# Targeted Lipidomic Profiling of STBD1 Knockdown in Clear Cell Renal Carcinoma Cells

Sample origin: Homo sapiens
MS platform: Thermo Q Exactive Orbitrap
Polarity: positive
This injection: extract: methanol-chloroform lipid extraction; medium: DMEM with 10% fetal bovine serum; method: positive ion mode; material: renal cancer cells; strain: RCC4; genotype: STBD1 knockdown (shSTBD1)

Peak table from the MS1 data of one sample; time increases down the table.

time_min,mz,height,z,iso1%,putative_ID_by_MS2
9.37,756.551,7.8e6,1,41,
9.37,744.590,5.9e6,1,44,
9.37,631.567,9.5e5,1,44,C41H76O5 [M+H-H2O]+
9.37,824.539,7.5e5,-,-,
9.39,734.569,5.4e7,1,45,
9.39,1516.129,7.1e5,1,101,
9.42,850.555,8.6e5,1,44,
9.42,798.541,8.4e5,-,-,
9.44,782.567,1.5e7,1,48,C42H82NNaO8P+
9.44,862.632,6.1e6,1,61,C50H88NO8P [M+H]+
9.44,752.559,3.3e6,1,50,
9.44,1494.147,2.6e6,1,95,
9.44,726.543,2.5e6,1,55,
9.44,700.528,1.7e6,1,63,C39H75NO7P+
9.47,760.585,4.7e8,1,47,PC 34:1; C42H82NO8P [M+H]+
9.47,1520.164,2.1e7,1,92,
9.47,790.559,1.3e7,1,46,
9.47,610.184,1.3e7,1,54,
9.47,1542.146,2.6e6,1,93,
9.47,783.070,7.0e5,-,-,
9.49,605.550,3.2e6,1,37,C39H73O4+
9.49,760.529,2.6e6,1,49,
9.52,1546.180,8.0e6,1,102,
9.52,706.574,1.5e6,1,41,
9.54,520.509,2.1e7,1,36,Cer 34:1;O2; C34H67NO3 [M+H-H2O]+
9.54,810.601,1.3e7,1,54,C46H84NO8P [M+H]+
9.54,538.520,1.3e7,1,40,Cer 34:1;O2; C34H67NO3 [M+H]+
9.54,786.526,1.6e6,1,44,
9.54,1568.161,1.4e6,1,93,
9.54,494.566,1.1e6,-,-,
9.57,786.601,2.0e8,1,50,C44H85NO8P+
9.57,794.630,3.3e6,1,44,
9.57,1572.196,3.1e6,1,85,
9.57,538.592,2.2e6,1,44,
9.57,560.501,2.0e6,1,46,
9.59,808.583,1.3e7,1,46,
9.59,750.543,6.6e6,1,43,
9.59,770.606,2.7e6,1,57,
9.59,1594.180,8.0e5,1,92,
9.59,1188.875,7.5e5,1,37,
9.67,732.590,1.8e6,1,50,PC O-33:1; C41H82NO7P [M+H]+
9.67,612.593,1.3e6,1,42,
9.67,876.571,7.9e5,1,48,
9.69,728.604,1.2e6,1,46,HexCer 36:1;O2; C42H81NO8 [M+H]+
9.72,750.587,2.4e6,1,45,
9.72,726.543,1.7e6,1,53,
9.75,748.586,2.0e6,1,49,C41H82NO8P [M+H]+
9.75,818.606,9.7e5,1,49,
9.77,718.539,1.3e7,1,42,C39H77NO8P+
9.77,733.622,1.9e6,1,44,SM 36:0;O2; C41H85N2O6P [M+H]+
9.77,740.521,1.2e6,1,44,
9.77,577.518,7.3e5,1,43,C37H69O4+
9.80,812.617,8.0e6,1,50,PC 38:3; C46H86NO8P [M+H]+
9.80,1466.911,1.3e6,1,70,
9.80,1488.893,9.3e5,1,107,
9.82,663.454,6.9e7,1,48,
9.82,764.574,4.7e7,1,54,
9.82,750.559,2.3e7,1,50,
9.82,768.554,1.2e7,1,48,
9.82,680.481,9.5e6,1,45,
9.82,685.436,6.4e6,1,50,
9.82,707.492,4.9e6,1,21,
9.82,722.529,4.6e6,1,44,
9.82,736.543,4.1e6,1,47,
9.82,1342.929,2.6e6,1,81,
9.82,694.496,2.2e6,1,57,
9.82,721.508,9.7e5,-,-,
9.82,701.410,8.2e5,1,63,
9.82,790.533,7.8e5,1,59,
9.85,744.554,3.0e7,1,44,
9.85,794.570,3.3e6,1,46,C45H81NO8P+
9.85,708.513,2.5e6,1,65,
9.85,603.534,1.6e6,1,38,C39H71O4+
9.85,607.391,8.6e5,1,51,
9.88,766.536,2.6e6,1,50,
9.88,400.398,8.1e5,2,64,
9.88,1488.101,7.3e5,1,89,
9.90,1263.832,1.1e6,1,77,
9.90,562.456,8.4e5,2,75,
9.96,820.621,1.9e6,1,56,PC O-40:6; C48H86NO7P [M+H]+
9.98,540.535,6.6e6,1,36,
9.98,562.518,5.5e6,1,38,
9.98,718.575,5.0e6,1,46,C40H80NO7P [M+H]+
9.98,740.557,1.4e6,1,46,
9.98,785.772,1.0e6,1,55,
10.03,568.567,1.7e7,1,39,
10.03,798.541,1.2e6,1,57,
10.06,744.590,7.8e6,1,49,
10.06,776.559,6.3e6,1,52,C45H79NO7P+
10.06,732.746,5.1e6,1,51,
10.06,766.573,2.0e6,1,47,
10.06,834.599,1.5e6,1,53,
10.08,774.601,1.2e7,1,49,
10.08,796.583,3.1e6,1,49,
10.08,838.633,1.2e6,1,56,
10.14,800.617,5.2e6,1,49,C45H86NO8P [M+H]+
10.14,822.598,1.2e6,1,52,C45H86NNaO8P+
10.14,752.602,1.2e6,-,-,
10.16,720.591,1.7e7,1,45,C40H83NO7P+
10.16,742.573,4.0e6,1,40,
10.16,770.604,1.9e6,1,50,
10.16,574.517,8.7e5,1,33,
10.21,594.583,2.5e6,1,39,
10.24,746.606,3.2e7,1,47,
10.24,768.588,7.8e6,1,46,
10.29,818.600,7.7e5,1,52,
10.32,794.604,1.8e6,1,46,
10.32,770.569,1.7e6,1,50,
10.34,796.621,3.0e6,1,50,
10.37,702.544,1.3e7,1,41,
10.37,772.622,7.9e6,1,49,PC O-36:2; C44H86NO7P [M+H]+
10.37,562.455,3.1e6,2,77,
10.37,724.526,1.9e6,1,46,C39H76NNaO7P+
10.37,732.555,1.6e6,1,46,
10.37,822.637,1.5e6,1,58,C48H88NO7P [M+H]+
10.37,1123.903,1.1e6,1,72,
10.40,752.559,1.0e7,1,44,
10.40,774.542,1.7e6,1,48,C43H78NNaO7P+
10.40,758.570,7.3e5,1,46,
10.42,684.204,8.6e6,1,62,
10.42,778.575,3.8e6,1,52,
10.42,728.559,2.7e6,1,48,
10.42,890.664,8.1e5,1,50,C52H93NO8P+
10.42,800.558,8.1e5,1,41,C45H80NNaO7P+
10.47,717.735,5.7e6,1,51,
10.53,864.648,1.2e6,1,56,C50H90NO8P [M+H]+
10.55,784.584,4.4e6,1,42,
10.55,704.559,2.3e6,1,39,C39H79NO7P+
10.58,762.601,1.6e7,1,47,C42H85NO8P+
10.60,754.575,2.2e6,1,51,C43H81NO7P+
10.63,780.590,1.2e6,1,49,
10.66,788.617,9.8e7,1,50,C44H86NO8P [M+H]+
10.66,814.632,1.9e7,1,51,C46H88NO8P [M+H]+
10.66,810.599,1.6e7,1,50,C44H86NNaO8P+
10.66,811.664,1.5e6,1,54,
10.66,826.573,1.2e6,1,52,C44H86KNO8P+
10.66,1598.210,8.5e5,1,107,
10.66,811.100,8.3e5,1,23,
10.66,1576.228,8.0e5,1,89,
10.68,836.615,3.1e6,1,50,C46H88NNaO8P+
10.68,878.586,1.9e6,1,53,
10.68,1310.209,1.1e6,1,88,
10.71,522.598,1.2e8,1,40,
10.73,734.606,7.2e5,1,40,C41H84NO7P [M+H]+
10.76,588.533,3.6e6,1,43,
10.76,548.541,2.2e6,1,40,Cer 36:1;O2; C36H71NO3 [M+H-H2O]+
10.76,566.551,1.6e6,1,34,Cer 36:1;O2; C36H71NO3 [M+H]+
10.81,720.554,7.2e5,1,49,C39H79NO8P+
10.87,804.633,9.7e5,1,56,
10.89,778.617,2.4e6,1,49,
10.89,1490.909,1.4e6,1,74,
10.89,754.575,1.3e6,1,45,
10.89,1468.927,1.3e6,1,92,
10.89,760.622,1.2e6,1,46,C43H87NO7P+
10.89,798.637,9.6e5,1,52,C46H88NO7P [M+H]+
10.92,746.571,2.4e7,1,46,
10.92,768.552,3.4e6,1,46,
10.92,772.586,2.1e6,1,47,C43H83NO8P+
10.92,605.550,1.5e6,1,45,C39H73O4+
10.92,840.649,1.0e6,1,51,
10.92,1492.132,7.1e5,1,101,
10.94,790.533,7.6e5,1,48,
10.97,1265.848,1.2e6,1,73,
10.97,1287.830,8.4e5,1,72,
11.00,830.649,2.1e6,1,55,
11.00,640.625,1.1e6,1,46,
11.02,804.633,7.9e5,-,-,
11.10,610.541,6.7e6,1,40,
11.18,590.549,1.2e6,1,39,
11.18,568.567,8.5e5,1,39,
11.21,1156.771,2.1e6,1,66,
11.21,1134.789,1.5e6,1,68,
11.24,607.651,1.5e7,1,45,
11.24,772.622,1.3e6,1,46,PC O-36:2; C44H86NO7P [M+H]+
11.26,780.633,8.7e5,1,46,
11.29,651.677,9.6e5,1,48,
11.32,806.607,8.8e5,1,53,C47H85NO7P+
11.40,596.598,7.3e6,1,42,
11.40,748.622,3.6e6,1,47,C42H87NO7P+
11.40,818.649,8.9e5,1,52,
11.46,593.635,9.3e6,1,43,
11.46,774.638,5.8e6,1,48,PC O-36:1; C44H88NO7P [M+H]+
11.46,651.554,1.5e6,1,41,
11.46,770.604,1.0e6,1,50,
11.48,994.717,5.4e6,1,60,
11.48,758.222,3.9e6,1,72,
11.48,972.736,2.7e6,1,64,
11.48,796.620,1.8e6,1,51,
11.51,730.575,5.7e6,1,44,
11.51,752.557,1.1e6,1,44,C41H80NNaO7P+
11.54,968.702,1.5e6,1,58,C52H99NNaO13+
11.54,946.720,9.6e5,1,54,
11.56,621.666,4.1e6,1,45,
11.56,622.614,1.7e6,1,43,
11.59,591.497,7.2e6,1,38,
11.59,1160.004,7.9e5,1,75,
11.62,665.693,1.1e6,1,40,
11.64,813.685,6.6e6,1,53,C47H93N2O6P [M+H]+
11.64,835.667,2.1e6,1,51,C47H93N2NaO6P+
11.67,617.512,7.8e6,1,41,C37H70NaO5+
